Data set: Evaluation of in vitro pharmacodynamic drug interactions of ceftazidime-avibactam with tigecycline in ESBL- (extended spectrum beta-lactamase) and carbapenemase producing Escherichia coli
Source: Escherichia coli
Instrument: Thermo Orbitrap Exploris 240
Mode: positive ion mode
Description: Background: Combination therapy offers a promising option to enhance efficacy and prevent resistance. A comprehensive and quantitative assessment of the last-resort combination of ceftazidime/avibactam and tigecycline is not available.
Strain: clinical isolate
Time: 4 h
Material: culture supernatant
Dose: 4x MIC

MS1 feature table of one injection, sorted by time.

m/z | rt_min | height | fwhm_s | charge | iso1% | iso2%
262.1396 | 9.59 | 5.5e5 | 10 | - | - | -
652.2930 | 9.59 | 5.0e5 | 8 | - | - | -
189.1233 | 9.60 | 1.9e6 | 28 | 1 | 10 | -
180.0865 | 9.60 | 1.8e6 | 6 | - | - | -
362.1920 | 9.60 | 1.3e6 | 9 | 1 | 16 | -
459.2447 | 9.60 | 8.9e5 | 7 | 1 | 18 | -
303.1297 | 9.62 | 9.0e5 | 9 | - | - | -
104.0527 | 9.62 | 5.7e5 | 12 | - | - | -
736.3614 | 9.63 | 2.4e6 | 16 | 1 | 49 | 11
265.0852 | 9.63 | 8.7e5 | 8 | - | - | -
543.2767 | 9.65 | 8.1e5 | 12 | 1 | 22 | -
354.0786 | 9.65 | 6.5e5 | 7 | - | - | -
387.1873 | 9.65 | 5.6e5 | 8 | - | - | -
350.1378 | 9.65 | 5.4e5 | 10 | - | - | -
253.0930 | 9.65 | 4.9e5 | 8 | - | - | -
150.0582 | 9.66 | 3.9e6 | 30 | - | - | -
301.0826 | 9.66 | 1.2e6 | 10 | - | - | -
721.3143 | 9.66 | 7.1e5 | 11 | 1 | 30 | -
380.1484 | 9.66 | 5.8e5 | 10 | - | - | -
408.1796 | 9.66 | 5.1e5 | 8 | - | - | -
239.1025 | 9.68 | 2.6e6 | 7 | 1 | 12 | -
488.2348 | 9.68 | 1.0e6 | 7 | 1 | 23 | -
656.3240 | 9.68 | 8.2e5 | 10 | - | - | -
104.0527 | 9.68 | 5.9e5 | 13 | - | - | -
536.2381 | 9.68 | 5.8e5 | 5 | - | - | -
355.1974 | 9.69 | 2.5e6 | 11 | 1 | 15 | -
390.1869 | 9.69 | 6.1e5 | 11 | - | - | -
758.3432 | 9.69 | 5.3e5 | 14 | 1 | 47 | -
416.2138 | 9.71 | 1.2e6 | 10 | - | - | -
248.1321 | 9.71 | 6.0e5 | 7 | - | - | -
104.0705 | 9.72 | 5.6e6 | 7 | - | - | -
318.1657 | 9.72 | 2.5e6 | 15 | 1 | 15 | -
76.0392 | 9.72 | 2.0e6 | 4 | - | - | -
244.1655 | 9.72 | 1.9e6 | 14 | 1 | 17 | -
575.3029 | 9.72 | 1.0e6 | 6 | - | - | -
227.1389 | 9.72 | 6.8e5 | 18 | - | - | -
289.1504 | 9.72 | 6.3e5 | 12 | - | - | -
272.1716 | 9.72 | 5.6e5 | 6 | - | - | -
120.0806 | 9.74 | 1.9e6 | 37 | - | - | -
206.1022 | 9.74 | 1.2e6 | 8 | - | - | -
501.3139 | 9.74 | 9.1e5 | 9 | 1 | 31 | -
704.3928 | 9.74 | 7.5e5 | 6 | 1 | 25 | -
342.1657 | 9.74 | 7.1e5 | 9 | - | - | -
203.1137 | 9.76 | 2.1e6 | 6 | - | - | -
267.1086 | 9.76 | 1.4e6 | 7 | - | - | -
241.1182 | 9.76 | 1.4e6 | 6 | 1 | 15 | -
259.1420 | 9.76 | 1.3e6 | 7 | - | - | -
560.3030 | 9.76 | 8.2e5 | 5 | - | - | -
304.2996 | 9.76 | 7.7e5 | 147 | - | - | -
287.1711 | 9.77 | 4.0e6 | 11 | 1 | 15 | -
328.1977 | 9.77 | 2.2e6 | 6 | 1 | 11 | -
430.1929 | 9.77 | 9.5e5 | 7 | 1 | 20 | -
301.1504 | 9.77 | 8.0e5 | 8 | - | - | -
683.3345 | 9.77 | 5.7e5 | 8 | 1 | 29 | -
331.1723 | 9.79 | 2.1e6 | 7 | 1 | 9 | -
311.1348 | 9.79 | 1.1e6 | 7 | - | - | -
344.1814 | 9.79 | 9.9e5 | 7 | 1 | 18 | -
392.1901 | 9.79 | 5.9e5 | 8 | - | - | -
155.0926 | 9.79 | 5.6e5 | 8 | - | - | -
554.8030 | 9.79 | 5.4e5 | 6 | - | - | -
457.2403 | 9.79 | 5.1e5 | 8 | - | - | -
225.1267 | 9.79 | 5.0e5 | 5 | - | - | -
357.1879 | 9.80 | 2.4e6 | 7 | 1 | 21 | -
427.1821 | 9.80 | 8.9e5 | 6 | 1 | 20 | -
118.0862 | 9.82 | 5.4e6 | 4 | - | - | -
288.2028 | 9.82 | 4.2e6 | 7 | 1 | 13 | -
203.1026 | 9.82 | 2.4e6 | 8 | 1 | 9 | -
536.3186 | 9.82 | 1.3e6 | 8 | 1 | 25 | -
386.2530 | 9.82 | 9.3e5 | 12 | - | - | -
243.1450 | 9.82 | 8.5e5 | 7 | - | - | -
404.1926 | 9.82 | 5.6e5 | 9 | - | - | -
217.1545 | 9.82 | 5.3e5 | 178 | - | - | -
511.2506 | 9.83 | 3.5e6 | 39 | 1 | 26 | -
246.1448 | 9.83 | 2.9e6 | 8 | 1 | 10 | -
298.1871 | 9.83 | 2.0e6 | 12 | - | - | -
303.1661 | 9.83 | 1.7e6 | 7 | 1 | 13 | -
304.1501 | 9.83 | 1.5e6 | 7 | 1 | 10 | -
598.3187 | 9.83 | 1.0e6 | 11 | 1 | 32 | -
269.1510 | 9.83 | 9.0e5 | 7 | - | - | -
274.1396 | 9.83 | 8.7e5 | 10 | - | - | -
617.3609 | 9.83 | 7.6e5 | 10 | 1 | 48 | -
193.6300 | 9.83 | 6.4e5 | 7 | - | - | -
129.0657 | 9.83 | 5.2e5 | 10 | - | - | -
275.1235 | 9.85 | 7.8e5 | 10 | - | - | -
104.0705 | 9.88 | 5.0e6 | 15 | - | - | -
465.2010 | 9.88 | 2.4e6 | 9 | 1 | 21 | -
616.2929 | 9.88 | 1.6e6 | 8 | 1 | 37 | -
626.3132 | 9.88 | 1.3e6 | 13 | 1 | 30 | -
473.1875 | 9.88 | 6.2e5 | 13 | 1 | 22 | -
90.0548 | 9.89 | 3.9e6 | 17 | - | - | -
76.0392 | 9.89 | 3.4e6 | 6 | - | - | -
265.0852 | 9.89 | 2.5e6 | 7 | 1 | 12 | 8
201.1233 | 9.89 | 5.1e5 | 9 | - | - | -
376.1712 | 9.91 | 3.0e6 | 7 | 1 | 16 | -
186.1236 | 9.91 | 2.5e6 | 6 | - | - | -
370.1582 | 9.91 | 1.2e6 | 9 | 1 | 17 | -
274.1759 | 9.91 | 1.1e6 | 19 | - | - | -
175.1076 | 9.91 | 8.5e5 | 27 | - | - | -
410.1920 | 9.91 | 7.0e5 | 8 | 1 | 24 | -
115.0865 | 9.93 | 6.7e5 | 111 | - | - | -
166.0861 | 9.94 | 6.6e6 | 330 | - | - | -
118.0861 | 9.94 | 5.6e6 | 8 | - | - | -
233.1131 | 9.94 | 3.7e6 | 8 | 1 | 10 | -
483.2557 | 9.94 | 1.9e6 | 9 | 1 | 21 | -
287.1480 | 9.94 | 1.3e6 | 7 | - | - | -
186.1236 | 9.96 | 4.3e6 | 6 | 2 | 22 | -
390.1869 | 9.96 | 3.6e6 | 7 | 1 | 17 | -
468.2086 | 9.96 | 1.8e6 | 7 | 1 | 27 | -
437.2504 | 9.96 | 1.2e6 | 7 | 1 | 23 | -
161.0919 | 9.96 | 1.2e6 | 12 | - | - | -
269.1511 | 9.96 | 1.2e6 | 10 | - | - | -
274.1871 | 9.96 | 9.4e5 | 8 | 1 | 14 | -
488.3075 | 9.96 | 8.8e5 | 9 | 1 | 24 | -
287.1347 | 9.96 | 5.8e5 | 8 | - | - | -
408.1764 | 9.97 | 2.0e6 | 7 | 1 | 21 | -
76.0392 | 9.99 | 1.7e6 | 16 | - | - | -
269.1701 | 9.99 | 1.4e6 | 10 | - | - | -
423.2600 | 10.00 | 5.4e6 | 15 | 1 | 22 | 4
148.0603 | 10.02 | 2.1e6 | 6 | 1 | 8 | -
284.1714 | 10.02 | 1.5e6 | 9 | - | - | -
170.0923 | 10.02 | 1.4e6 | 15 | - | - | -
247.1217 | 10.02 | 6.7e5 | 6 | - | - | -
533.2325 | 10.02 | 5.6e5 | 17 | - | - | -
594.2977 | 10.02 | 5.4e5 | 9 | 1 | 36 | -
118.0861 | 10.03 | 5.5e6 | 5 | - | - | -
247.1370 | 10.03 | 1.4e6 | 8 | - | - | -
122.0839 | 10.03 | 5.3e5 | 26 | - | - | -
72.0806 | 10.05 | 5.6e6 | 19 | 1 | 5 | -
269.1106 | 10.05 | 3.0e6 | 8 | 1 | 11 | -
122.0825 | 10.05 | 1.6e6 | 4 | - | - | -
229.1181 | 10.05 | 1.0e6 | 8 | 1 | 11 | -
258.1560 | 10.05 | 7.7e5 | 7 | - | - | -
130.0497 | 10.05 | 7.0e5 | 13 | - | - | -
515.2321 | 10.05 | 6.1e5 | 6 | - | - | -
493.2500 | 10.06 | 4.7e6 | 5 | 1 | 20 | 4
148.0603 | 10.06 | 2.9e6 | 4 | 1 | 6 | -
446.2970 | 10.06 | 2.6e6 | 12 | 1 | 24 | -
248.1258 | 10.06 | 1.1e6 | 7 | - | - | -
580.2816 | 10.06 | 1.1e6 | 5 | 1 | 26 | 69
72.0794 | 10.06 | 9.8e5 | 8 | - | - | -
285.0844 | 10.06 | 5.3e5 | 7 | - | - | -
334.1606 | 10.08 | 3.6e6 | 6 | 1 | 13 | -
308.1239 | 10.08 | 5.7e5 | 6 | - | - | -
356.1425 | 10.08 | 5.2e5 | 6 | - | - | -
118.0861 | 10.11 | 5.3e6 | 4 | - | - | -
269.1132 | 10.11 | 2.4e6 | 6 | 1 | 13 | -
475.2395 | 10.11 | 2.2e6 | 17 | 1 | 22 | -
190.1185 | 10.11 | 1.8e6 | 8 | 1 | 11 | -
256.1423 | 10.11 | 5.7e5 | 13 | - | - | -
291.0973 | 10.13 | 1.9e6 | 9 | - | - | -
624.2977 | 10.13 | 6.5e5 | 15 | - | - | -
244.1656 | 10.13 | 6.1e5 | 6 | - | - | -
403.2187 | 10.13 | 5.8e5 | 6 | - | - | -
357.2614 | 10.13 | 4.9e5 | 7 | - | - | -
414.2093 | 10.14 | 9.8e5 | 7 | 1 | 20 | -
304.1501 | 10.14 | 5.6e5 | 9 | - | - | -
398.1688 | 10.14 | 5.2e5 | 8 | - | - | -
120.0806 | 10.16 | 1.8e6 | 8 | - | - | -
388.1349 | 10.16 | 9.8e5 | 6 | 1 | 19 | -
458.2971 | 10.16 | 6.4e5 | 9 | 1 | 19 | -
179.1284 | 10.17 | 2.5e6 | 7 | 2 | 18 | -
751.3723 | 10.17 | 1.4e6 | 7 | 1 | 32 | 11
358.2466 | 10.17 | 6.7e5 | 7 | - | - | -
60.0443 | 10.17 | 6.0e5 | 7 | - | - | -
379.2316 | 10.17 | 5.0e5 | 7 | - | - | -
86.0963 | 10.19 | 6.4e6 | 42 | 1 | 7 | -
104.0705 | 10.19 | 4.2e6 | 21 | - | - | -
106.0498 | 10.19 | 1.6e6 | 8 | - | - | -
110.0569 | 10.19 | 6.1e5 | 7 | - | - | -
191.1025 | 10.20 | 1.5e6 | 9 | - | - | -
587.2599 | 10.20 | 1.3e6 | 6 | 1 | 29 | -
410.1555 | 10.20 | 5.7e5 | 6 | - | - | -
72.0807 | 10.22 | 4.1e6 | 13 | - | - | -
568.2721 | 10.22 | 3.7e6 | 16 | 1 | 27 | -
270.1810 | 10.22 | 2.9e6 | 12 | 1 | 13 | -
345.2495 | 10.22 | 2.0e6 | 9 | 1 | 19 | -
457.2402 | 10.22 | 1.8e6 | 8 | 1 | 19 | -
681.3192 | 10.22 | 7.0e5 | 9 | 1 | 36 | -
90.0548 | 10.23 | 3.2e6 | 4 | - | - | -
561.7981 | 10.23 | 8.6e5 | 13 | 2 | 91 | -
112.0868 | 10.23 | 5.9e5 | 23 | - | - | -
354.2135 | 10.23 | 5.0e5 | 12 | - | - | -
346.0546 | 10.25 | 1.2e6 | 7 | 1 | 17 | -
608.2666 | 10.25 | 5.2e5 | 8 | - | - | -
390.1870 | 10.26 | 2.4e6 | 6 | 1 | 16 | -
291.1425 | 10.26 | 1.9e6 | 15 | 1 | 12 | -
269.1701 | 10.26 | 1.7e6 | 14 | - | - | -
269.1012 | 10.26 | 6.0e5 | 11 | - | - | -
110.0712 | 10.28 | 5.6e5 | 14 | - | - | -
272.1351 | 10.30 | 4.1e6 | 6 | 1 | 10 | -
120.0806 | 10.30 | 1.7e6 | 4 | - | - | -
412.1842 | 10.30 | 7.9e5 | 10 | 1 | 26 | -
331.1609 | 10.30 | 7.6e5 | 10 | 1 | 24 | -
329.1817 | 10.30 | 6.5e5 | 10 | - | - | -
67.2906 | 10.30 | 5.4e5 | 14 | - | - | -
228.4159 | 10.30 | 4.9e5 | 9 | - | - | -
270.1578 | 10.31 | 3.3e6 | 14 | 1 | 7 | 6
90.0548 | 10.31 | 3.1e6 | 10 | - | - | -
156.0767 | 10.31 | 2.5e6 | 14 | - | - | -
74.0599 | 10.31 | 6.1e5 | 64 | - | - | -
568.2604 | 10.31 | 6.0e5 | 6 | - | - | -
251.1502 | 10.33 | 3.1e6 | 21 | 1 | 16 | -
555.2288 | 10.33 | 1.1e6 | 5 | 1 | 34 | -
502.2504 | 10.34 | 3.3e6 | 6 | 1 | 29 | -
246.1107 | 10.34 | 1.9e6 | 7 | - | - | -
516.3136 | 10.34 | 1.7e6 | 8 | 1 | 20 | -
70.0638 | 10.34 | 1.6e6 | 7 | - | - | -
267.0950 | 10.34 | 1.5e6 | 9 | 1 | 12 | 11
515.2819 | 10.34 | 1.3e6 | 7 | 1 | 20 | -
591.2977 | 10.34 | 9.9e5 | 6 | 1 | 40 | -
61.2787 | 10.34 | 6.0e5 | 7 | - | - | -
343.1723 | 10.34 | 5.6e5 | 8 | - | - | -
70.0650 | 10.36 | 5.2e6 | 56 | - | - | -
489.2189 | 10.36 | 2.1e6 | 6 | 1 | 24 | -
578.2662 | 10.36 | 2.0e6 | 6 | 1 | 30 | -
120.0806 | 10.36 | 1.7e6 | 5 | - | - | -
536.3074 | 10.36 | 1.1e6 | 7 | 1 | 31 | -
356.1426 | 10.36 | 7.1e5 | 9 | - | - | -
259.1418 | 10.36 | 5.6e5 | 9 | - | - | -
755.3557 | 10.37 | 1.3e6 | 9 | 1 | 38 | -
245.1238 | 10.37 | 8.7e5 | 7 | - | - | -
526.3428 | 10.37 | 7.3e5 | 22 | 1 | 17 | -
420.1851 | 10.37 | 5.4e5 | 13 | - | - | -
148.0603 | 10.37 | 5.0e5 | 11 | - | - | -
256.1654 | 10.40 | 2.5e6 | 8 | 1 | 14 | -
475.2396 | 10.40 | 1.3e6 | 7 | 1 | 28 | -
604.2816 | 10.40 | 9.9e5 | 9 | 1 | 25 | -
318.1657 | 10.40 | 9.3e5 | 6 | 1 | 16 | -
365.2181 | 10.40 | 5.7e5 | 9 | - | - | -
247.1287 | 10.42 | 6.0e6 | 4 | - | - | -
118.0862 | 10.42 | 4.8e6 | 7 | - | - | -
286.1508 | 10.42 | 2.6e6 | 4 | - | - | -
255.1451 | 10.42 | 2.6e6 | 4 | - | - | -
525.3390 | 10.42 | 2.3e6 | 26 | - | - | -
359.2651 | 10.42 | 1.4e6 | 4 | 1 | 19 | -
358.2527 | 10.42 | 1.2e6 | 4 | - | - | -
385.2554 | 10.42 | 9.4e5 | 4 | - | - | -
261.1444 | 10.42 | 9.2e5 | 4 | - | - | -
173.0919 | 10.42 | 8.3e5 | 4 | - | - | -
348.1762 | 10.42 | 6.4e5 | 5 | - | - | -
199.0825 | 10.42 | 5.8e5 | 6 | - | - | -
120.0807 | 10.43 | 1.8e6 | 11 | - | - | -
323.1842 | 10.43 | 1.4e6 | 7 | - | - | -
428.2105 | 10.43 | 9.8e5 | 8 | 2 | 59 | -
361.1715 | 10.43 | 6.7e5 | 6 | - | - | -
411.2349 | 10.43 | 6.7e5 | 11 | 2 | 38 | -
409.2556 | 10.43 | 6.2e5 | 9 | - | - | -
86.0963 | 10.45 | 6.1e6 | 12 | - | - | -
227.6548 | 10.45 | 1.7e6 | 11 | 2 | 24 | -
561.7982 | 10.45 | 1.0e6 | 10 | - | - | -
258.1559 | 10.45 | 9.8e5 | 6 | - | - | -
428.2866 | 10.45 | 9.2e5 | 18 | 1 | 23 | -
608.2644 | 10.45 | 4.9e5 | 11 | - | - | -
244.1291 | 10.46 | 3.6e6 | 6 | - | - | -
586.2825 | 10.46 | 2.9e6 | 10 | 1 | 26 | 5
372.1876 | 10.46 | 1.0e6 | 7 | 1 | 17 | -
460.2333 | 10.46 | 1.0e6 | 6 | 1 | 15 | -
430.1930 | 10.46 | 5.5e5 | 10 | - | - | -
168.0766 | 10.48 | 4.1e6 | 7 | 1 | 8 | -
229.1294 | 10.48 | 1.7e6 | 8 | 1 | 12 | -
384.1876 | 10.50 | 2.7e6 | 7 | 1 | 18 | -
227.1025 | 10.50 | 2.2e6 | 18 | 1 | 11 | -
244.1655 | 10.50 | 7.9e5 | 9 | - | - | -
506.2242 | 10.50 | 5.3e5 | 8 | 1 | 20 | -
467.2610 | 10.53 | 1.2e6 | 7 | 1 | 31 | -
230.1498 | 10.53 | 1.1e6 | 6 | 1 | 11 | -
485.2351 | 10.53 | 7.0e5 | 17 | - | - | -
600.3132 | 10.53 | 5.0e5 | 8 | 1 | 39 | -
90.0548 | 10.54 | 3.5e6 | 32 | - | - | -
275.1349 | 10.54 | 2.4e6 | 6 | 1 | 15 | -
293.1130 | 10.54 | 1.1e6 | 6 | - | - | -
582.3152 | 10.54 | 7.0e5 | 11 | 2 | 44 | -
230.1134 | 10.54 | 6.7e5 | 6 | - | - | -
346.1607 | 10.54 | 6.2e5 | 6 | - | - | -
104.0705 | 10.56 | 3.9e6 | 6 | - | - | -
147.0763 | 10.56 | 2.7e6 | 9 | 1 | 7 | -
237.0902 | 10.56 | 1.4e6 | 19 | - | - | -
520.2763 | 10.56 | 1.0e6 | 13 | 1 | 32 | -
556.2721 | 10.56 | 8.9e5 | 11 | 1 | 28 | -
511.3234 | 10.57 | 7.6e5 | 10 | 1 | 33 | -
458.2970 | 10.57 | 7.4e5 | 8 | 1 | 19 | -
390.1869 | 10.57 | 5.2e5 | 6 | - | - | -
581.8138 | 10.59 | 1.2e6 | 13 | 1 | 26 | -
122.0828 | 10.59 | 6.8e5 | 7 | - | - | -
562.2710 | 10.60 | 1.0e6 | 7 | 1 | 25 | -
86.0963 | 10.62 | 6.0e6 | 7 | - | - | -
120.0806 | 10.62 | 1.7e6 | 13 | - | - | -
414.1980 | 10.62 | 1.3e6 | 10 | 1 | 20 | -
358.1720 | 10.62 | 5.1e5 | 7 | - | - | -
118.0861 | 10.63 | 5.3e6 | 38 | - | - | -
104.0705 | 10.63 | 3.2e6 | 9 | - | - | -
345.2242 | 10.63 | 1.5e6 | 11 | 1 | 16 | -
542.2562 | 10.65 | 5.5e5 | 12 | - | - | -
612.2980 | 10.68 | 6.7e5 | 17 | - | - | -
323.1841 | 10.70 | 1.2e6 | 10 | - | - | -
609.3820 | 10.70 | 7.7e5 | 8 | 1 | 40 | -
544.7716 | 10.70 | 4.9e5 | 8 | 1 | 35 | -
289.2000 | 10.71 | 4.2e6 | 22 | - | - | -
70.0638 | 10.71 | 1.6e6 | 11 | - | - | -
310.1845 | 10.71 | 7.4e5 | 15 | - | - | -
72.0512 | 10.71 | 5.9e5 | 21 | - | - | -
176.1028 | 10.73 | 3.4e6 | 5 | 1 | 10 | -
575.3979 | 10.73 | 1.2e6 | 9 | 1 | 39 | -
86.0963 | 10.74 | 5.7e6 | 18 | - | - | -
272.1350 | 10.74 | 8.8e5 | 6 | - | - | -
362.1555 | 10.74 | 8.1e5 | 7 | - | - | -
72.0806 | 10.76 | 4.1e6 | 6 | - | - | -
159.0762 | 10.76 | 3.4e6 | 8 | 1 | 8 | -
203.1501 | 10.76 | 2.4e6 | 9 | 1 | 9 | -
189.0868 | 10.76 | 1.1e6 | 8 | - | - | -
288.2164 | 10.76 | 7.8e5 | 20 | - | - | -
376.1711 | 10.77 | 7.8e5 | 9 | - | - | -
260.1861 | 10.77 | 6.8e5 | 9 | - | - | -
84.0805 | 10.77 | 5.0e5 | 14 | - | - | -
76.0392 | 10.79 | 5.7e5 | 13 | - | - | -
259.2126 | 10.79 | 5.6e5 | 11 | - | - | -
603.3340 | 10.80 | 3.0e6 | 8 | 1 | 28 | -
104.0705 | 10.80 | 2.9e6 | 11 | - | - | -
282.1787 | 10.80 | 1.0e6 | 6 | 1 | 8 | -
467.2607 | 10.80 | 6.7e5 | 8 | 1 | 33 | -
274.1873 | 10.82 | 4.6e6 | 10 | 1 | 12 | -
148.0601 | 10.82 | 4.1e6 | 5 | - | - | -
130.0496 | 10.82 | 1.2e6 | 4 | - | - | -
260.1869 | 10.82 | 1.1e6 | 18 | - | - | -
519.3861 | 10.82 | 9.7e5 | 6 | 1 | 40 | -
428.2612 | 10.83 | 1.5e6 | 8 | 1 | 23 | -
84.0442 | 10.83 | 1.1e6 | 3 | - | - | -
372.2368 | 10.83 | 7.7e5 | 8 | - | - | -
186.6222 | 10.83 | 5.7e5 | 10 | - | - | -
288.2066 | 10.85 | 3.8e6 | 7 | - | - | -
247.1287 | 10.85 | 2.0e6 | 6 | - | - | -
398.2032 | 10.85 | 1.8e6 | 4 | - | - | -
454.3020 | 10.85 | 1.7e6 | 4 | - | - | -
129.1021 | 10.85 | 8.5e5 | 14 | - | - | -
326.1818 | 10.85 | 7.9e5 | 3 | - | - | -
562.2712 | 10.85 | 5.4e5 | 6 | - | - | -
261.1440 | 10.85 | 5.0e5 | 4 | - | - | -
330.1770 | 10.87 | 1.7e6 | 7 | 1 | 13 | -
403.2298 | 10.87 | 1.2e6 | 6 | - | - | -
414.1982 | 10.87 | 1.0e6 | 10 | 1 | 22 | -
744.3509 | 10.87 | 7.0e5 | 6 | 1 | 34 | -
359.2400 | 10.87 | 5.9e5 | 7 | - | - | -
457.2401 | 10.88 | 4.2e6 | 6 | 1 | 22 | -
346.1831 | 10.88 | 1.7e6 | 5 | - | - | -
148.0844 | 10.88 | 5.5e5 | 4 | - | - | -
267.1007 | 10.91 | 4.2e6 | 6 | 1 | 11 | 7
343.1721 | 10.91 | 2.4e6 | 6 | - | - | -
375.2236 | 10.91 | 1.8e6 | 12 | 1 | 17 | -
556.3196 | 10.91 | 1.7e6 | 7 | 1 | 28 | -
290.2097 | 10.91 | 1.0e6 | 6 | - | - | -
130.0462 | 10.91 | 8.3e5 | 7 | - | - | -
290.1345 | 10.91 | 6.5e5 | 6 | - | - | -
175.1188 | 10.91 | 5.4e5 | 19 | - | - | -
218.1247 | 10.93 | 4.1e6 | 7 | 1 | 10 | -
148.0565 | 10.93 | 3.4e6 | 6 | - | - | -
131.0337 | 10.93 | 1.4e6 | 8 | - | - | -
148.0666 | 10.93 | 1.1e6 | 5 | - | - | -
297.1078 | 10.93 | 9.6e5 | 6 | - | - | -
85.0283 | 10.93 | 8.1e5 | 8 | - | - | -
228.4165 | 10.93 | 6.0e5 | 17 | - | - | -
148.0524 | 10.93 | 5.0e5 | 6 | - | - | -
149.0573 | 10.96 | 1.7e6 | 8 | - | - | -
153.0771 | 10.96 | 1.5e6 | 8 | - | - | -
476.2824 | 10.96 | 1.3e6 | 7 | 1 | 36 | -
495.0779 | 10.96 | 1.2e6 | 7 | 1 | 21 | -
451.2660 | 10.97 | 6.0e5 | 9 | - | - | -
129.1022 | 10.99 | 2.1e6 | 4 | - | - | -
84.0791 | 10.99 | 1.6e6 | 6 | - | - | -
428.2614 | 10.99 | 1.5e6 | 7 | 1 | 20 | -
295.1782 | 10.99 | 7.6e5 | 5 | - | - | -
277.1547 | 10.99 | 6.9e5 | 7 | - | - | -
243.1703 | 11.00 | 5.3e6 | 6 | 1 | 18 | -
261.1940 | 11.00 | 3.4e6 | 6 | 1 | 7 | -
519.3861 | 11.00 | 1.7e6 | 4 | - | - | -
244.1292 | 11.00 | 1.5e6 | 5 | - | - | -
299.1000 | 11.00 | 1.1e6 | 18 | - | - | -
282.1786 | 11.00 | 1.0e6 | 5 | - | - | -
65.0496 | 11.00 | 8.6e5 | 6 | - | - | -
502.2979 | 11.02 | 8.9e5 | 10 | - | - | -
528.3135 | 11.04 | 5.9e6 | 7 | 1 | 25 | 4
72.0807 | 11.04 | 3.3e6 | 3 | - | - | -
177.0869 | 11.04 | 1.0e6 | 7 | - | - | -
361.7007 | 11.04 | 9.8e5 | 8 | - | - | -
246.1812 | 11.04 | 8.9e5 | 6 | - | - | -
748.3723 | 11.04 | 7.4e5 | 7 | 1 | 30 | -
499.2983 | 11.05 | 4.7e6 | 6 | 1 | 23 | 3
389.2506 | 11.05 | 3.2e6 | 7 | 1 | 17 | -
376.1713 | 11.05 | 1.5e6 | 8 | 1 | 18 | -
488.3075 | 11.05 | 1.5e6 | 7 | 1 | 29 | -
456.2086 | 11.05 | 1.3e6 | 9 | 1 | 20 | -
514.2979 | 11.05 | 8.8e5 | 7 | 1 | 30 | -
442.2293 | 11.05 | 6.7e5 | 7 | - | - | -
546.2402 | 11.05 | 5.7e5 | 6 | 1 | 33 | -
409.2444 | 11.07 | 5.4e6 | 7 | 1 | 23 | 3
343.2339 | 11.07 | 2.1e6 | 33 | 1 | 18 | -
415.1933 | 11.07 | 1.5e6 | 6 | 1 | 25 | -
612.3455 | 11.07 | 9.4e5 | 8 | 1 | 31 | -
201.0869 | 11.07 | 6.9e5 | 7 | - | - | -
559.3808 | 11.07 | 5.9e5 | 7 | 1 | 27 | -
70.0650 | 11.08 | 4.1e6 | 10 | - | - | -
